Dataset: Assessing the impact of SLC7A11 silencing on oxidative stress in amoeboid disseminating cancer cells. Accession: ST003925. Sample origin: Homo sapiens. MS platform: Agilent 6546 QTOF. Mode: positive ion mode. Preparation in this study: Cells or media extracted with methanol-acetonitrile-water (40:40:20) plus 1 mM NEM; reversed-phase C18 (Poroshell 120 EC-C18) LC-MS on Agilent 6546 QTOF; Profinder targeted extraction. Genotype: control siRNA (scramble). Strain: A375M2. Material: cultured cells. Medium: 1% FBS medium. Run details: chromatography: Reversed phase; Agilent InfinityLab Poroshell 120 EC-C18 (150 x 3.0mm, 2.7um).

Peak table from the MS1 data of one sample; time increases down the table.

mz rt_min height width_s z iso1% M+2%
572.848 5.82 2.9e3 18 - - -
616.829 5.84 3.5e3 13 - - -
590.817 5.84 3.0e3 40 - - -
612.789 5.86 3.9e3 18 - - -
220.944 5.86 3.9e3 67 - - -
156.919 5.86 3.1e3 45 - - -
890.663 5.86 3.1e3 95 - - -
304.873 5.86 3.0e3 49 - - -
742.815 5.86 2.9e3 8 - - -
111.009 5.86 2.5e3 84 - - -
824.702 5.87 3.8e3 16 - - -
572.866 5.87 3.2e3 16 - - -
664.728 5.87 3.1e3 45 - - -
414.859 5.87 2.8e3 15 - - -
332.887 5.89 3.2e3 12 - - -
638.799 5.89 2.5e3 38 - - -
808.748 5.92 4.7e3 44 - - -
313.884 5.92 3.8e3 63 - - -
420.837 5.92 2.8e3 19 - - -
391.886 5.92 2.8e3 10 - - -
340.846 5.94 4.7e3 74 - - -
430.826 5.94 2.8e3 25 - - -
310.890 5.94 2.8e3 49 - - -
413.849 5.96 4.4e3 95 - - -
786.748 5.96 3.0e3 8 - - -
1016.643 5.96 2.8e3 80 - - -
804.714 5.96 2.7e3 39 - - -
742.805 5.99 4.0e3 82 - - -
274.896 5.99 3.2e3 53 - - -
510.831 5.99 3.2e3 14 - - -
518.787 5.99 3.0e3 9 - - -
550.861 5.99 2.8e3 7 - - -
594.841 6.01 3.5e3 50 - - -
394.875 6.01 3.4e3 9 - - -
356.883 6.01 3.1e3 14 - - -
120.934 6.01 2.9e3 13 - - -
365.104 6.01 2.7e3 23 - - -
638.804 6.01 2.6e3 32 - - -
852.708 6.02 3.2e3 79 - - -
890.653 6.02 2.9e3 17 - - -
